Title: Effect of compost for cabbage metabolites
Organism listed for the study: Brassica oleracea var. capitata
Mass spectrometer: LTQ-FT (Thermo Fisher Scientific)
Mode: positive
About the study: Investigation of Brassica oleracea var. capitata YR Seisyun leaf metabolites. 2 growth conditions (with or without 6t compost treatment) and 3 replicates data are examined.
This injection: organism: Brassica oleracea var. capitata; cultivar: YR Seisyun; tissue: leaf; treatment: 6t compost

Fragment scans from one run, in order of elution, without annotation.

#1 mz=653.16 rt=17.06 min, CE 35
mass/charge	relative abundance
190.06	4
301.08	4
368.93	13
369.77	3
396.46	4
401.30	4
408.52	6
413.02	7
423.01	5
438.54	4
449.02	9
473.04	5
492.21	4
555.57	3
566.42	6
572.76	67
578.61	3
607.28	100
609.11	9
620.62	6
621.48	4
625.25	7
626.39	12
634.22	4

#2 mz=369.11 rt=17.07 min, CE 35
mass/charge	relative abundance
130.16	5
207.08	100

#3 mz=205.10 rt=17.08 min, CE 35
mass/charge	relative abundance
188.08	100

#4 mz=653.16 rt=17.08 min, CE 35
mass/charge	relative abundance
205.29	4
319.12	5
368.88	6
381.73	27
395.46	11
409.17	5
413.53	4
440.34	4
441.28	36
453.80	5
457.20	11
486.94	5
487.61	8
506.33	10
512.13	6
536.29	5
548.11	4
572.84	100
578.93	15
607.22	57
616.40	8
620.39	8
634.35	14
635.23	14
636.49	7

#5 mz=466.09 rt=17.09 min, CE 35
mass/charge	relative abundance
207.25	13
303.89	3
368.78	100
434.09	7
448.91	18

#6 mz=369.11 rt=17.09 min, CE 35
mass/charge	relative abundance
130.21	5
207.07	100

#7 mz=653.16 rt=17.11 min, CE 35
mass/charge	relative abundance
188.20	12
303.19	26
369.30	10
440.65	63
491.37	91
495.21	49
517.43	37
573.04	44
607.35	100
625.11	58

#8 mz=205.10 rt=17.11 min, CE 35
mass/charge	relative abundance
188.09	100

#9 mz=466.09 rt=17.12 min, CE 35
mass/charge	relative abundance
207.13	11
303.20	4
368.92	100
390.01	6
448.53	11
449.17	6

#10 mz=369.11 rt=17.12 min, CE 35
mass/charge	relative abundance
130.12	4
207.04	100

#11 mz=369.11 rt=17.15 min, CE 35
mass/charge	relative abundance
130.15	4
207.08	100

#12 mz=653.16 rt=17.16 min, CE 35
mass/charge	relative abundance
369.03	43
410.99	31
537.32	52
557.00	100
571.59	14
607.35	61
621.28	29
635.50	20

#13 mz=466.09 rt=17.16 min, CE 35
mass/charge	relative abundance
207.18	14
303.79	3
368.25	10
369.02	100
390.06	4
434.15	3
448.09	5
448.88	14

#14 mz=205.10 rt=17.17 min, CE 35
mass/charge	relative abundance
188.09	100

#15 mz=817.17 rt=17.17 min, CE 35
mass/charge	relative abundance
482.05	5
548.29	19
606.36	17
667.65	12
676.32	97
686.81	55
695.20	17
712.69	100
729.46	29
743.59	29
781.24	10
799.74	46

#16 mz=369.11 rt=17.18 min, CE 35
mass/charge	relative abundance
130.18	4
207.08	100

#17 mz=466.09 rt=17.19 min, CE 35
mass/charge	relative abundance
207.04	17
303.69	4
368.88	100
390.17	3
447.99	6
449.00	13

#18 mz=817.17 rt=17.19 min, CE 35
mass/charge	relative abundance
315.14	12
406.98	18
440.18	19
545.59	23
589.46	21
593.48	23
672.82	28
686.91	35
733.88	57
743.24	100
787.11	19

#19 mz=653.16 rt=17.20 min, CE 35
mass/charge	relative abundance
392.97	10
429.06	22
469.37	22
573.09	34
620.45	20
634.57	85
635.61	100
636.26	42

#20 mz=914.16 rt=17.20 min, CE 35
mass/charge	relative abundance
346.87	20
623.52	25
688.58	100
750.43	18
785.51	12

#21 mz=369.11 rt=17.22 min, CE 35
mass/charge	relative abundance
130.11	5
207.06	100

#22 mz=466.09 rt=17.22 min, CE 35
mass/charge	relative abundance
207.19	13
303.76	7
368.83	100
448.35	7
448.99	9

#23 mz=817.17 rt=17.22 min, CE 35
mass/charge	relative abundance
251.20	13
445.31	12
456.07	18
612.27	6
614.23	13
672.96	10
678.55	5
683.96	100
686.03	19
686.76	53
697.04	30
717.29	28
729.43	27
773.54	41
788.36	33
795.12	19
797.87	22

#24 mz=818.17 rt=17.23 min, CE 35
mass/charge	relative abundance
278.02	4
455.31	4
472.28	11
571.18	5
642.46	4
657.76	4
665.93	17
671.00	4
679.87	51
681.39	4
687.77	12
688.53	3
693.60	3
722.35	7
727.60	9
735.67	7
736.37	64
737.03	8
744.18	4
744.81	6
764.12	5
777.73	63
786.39	100
787.02	19
795.59	7
797.29	3
799.48	4
800.69	24
808.71	9

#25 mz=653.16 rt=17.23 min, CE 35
mass/charge	relative abundance
226.16	36
310.70	25
314.20	29
338.90	34
343.29	57
413.71	6
423.59	18
441.12	39
462.51	27
522.06	15
555.96	55
573.05	24
606.65	14
607.39	100
609.53	25
635.49	22

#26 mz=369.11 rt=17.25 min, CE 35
mass/charge	relative abundance
130.19	5
207.03	100

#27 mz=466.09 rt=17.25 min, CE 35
mass/charge	relative abundance
207.15	10
303.69	5
344.79	7
368.05	17
369.01	100
389.93	5
448.43	15

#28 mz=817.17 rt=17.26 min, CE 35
mass/charge	relative abundance
285.07	11
465.16	7
532.04	34
555.40	12
560.19	7
600.89	6
672.84	22
686.64	100
687.39	26
729.33	40
734.52	51
743.59	85
772.95	41
780.18	18
783.23	20
790.44	5

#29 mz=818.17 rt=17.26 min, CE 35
mass/charge	relative abundance
308.16	6
316.29	3
368.21	5
397.25	3
455.30	6
472.30	8
497.68	5
571.43	10
665.84	19
666.53	8
671.53	3
679.92	52
681.78	6
686.89	5
687.99	10
722.52	10
736.36	100
736.99	17
743.42	10
744.44	11
777.82	78
778.70	3
786.40	97
800.60	11
801.32	15
802.18	6

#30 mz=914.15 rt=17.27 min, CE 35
mass/charge	relative abundance
497.20	19
699.87	15
783.92	23
895.19	32
895.80	100

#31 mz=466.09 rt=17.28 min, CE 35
mass/charge	relative abundance
207.13	16
303.95	3
344.93	4
368.21	8
369.00	100
448.09	3
449.00	7

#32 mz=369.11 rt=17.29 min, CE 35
mass/charge	relative abundance
130.21	5
207.06	100

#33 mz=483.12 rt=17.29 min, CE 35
mass/charge	relative abundance
205.02	6
226.81	5
245.37	12
283.02	8
285.25	43
295.14	8
310.27	81
320.11	8
321.27	82
330.02	21
333.31	10
394.86	22
408.17	6
411.06	13
441.93	9
453.20	19
454.74	29
464.38	5
465.19	100
465.97	20

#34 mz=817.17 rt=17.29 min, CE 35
mass/charge	relative abundance
282.24	5
318.03	5
367.79	7
448.19	11
548.85	11
613.38	16
628.17	7
685.93	21
686.71	100
687.50	28
703.45	5
729.33	43
730.21	10
734.48	22
736.08	11
742.10	44
742.75	18
743.40	77
773.15	11
777.50	9

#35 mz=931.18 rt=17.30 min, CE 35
mass/charge	relative abundance
385.19	41
520.16	8
741.28	25
794.27	40
812.34	22
842.63	14
880.67	100

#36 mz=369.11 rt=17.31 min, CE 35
mass/charge	relative abundance
130.16	4
207.06	100

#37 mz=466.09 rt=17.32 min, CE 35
mass/charge	relative abundance
207.11	8
303.82	7
326.80	3
345.13	28
368.96	100
448.11	7
448.92	7

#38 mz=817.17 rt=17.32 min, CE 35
mass/charge	relative abundance
251.27	24
285.06	10
290.17	19
338.99	15
419.05	24
432.31	7
439.82	3
456.30	14
466.79	11
475.12	12
492.16	7
552.20	9
587.28	10
612.21	24
639.36	9
672.79	14
675.27	10
680.72	4
686.78	100
687.46	10
721.38	48
728.41	54
729.56	31
742.36	60
743.49	83
755.28	20
780.36	39
795.19	24
798.05	24
799.97	20
803.15	14

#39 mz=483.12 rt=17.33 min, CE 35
mass/charge	relative abundance
147.10	7
189.06	11
197.07	3
255.40	17
283.14	7
312.13	18
321.06	16
331.12	8
332.35	33
352.42	15
354.20	10
373.16	6
390.69	5
406.66	22
411.31	33
414.19	7
416.81	17
438.24	3
446.89	9
462.60	20
465.34	100
466.44	22

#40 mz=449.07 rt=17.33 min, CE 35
mass/charge	relative abundance
147.29	6
155.46	5
195.18	14
196.23	13
207.17	100
234.90	4
249.19	11
253.38	5
259.32	9
285.33	5
286.93	5
315.16	9
332.29	3
333.12	5
340.94	4
347.12	4
351.24	8
355.06	3
369.10	45
374.24	11
381.01	4
405.89	5
413.29	6
430.99	25
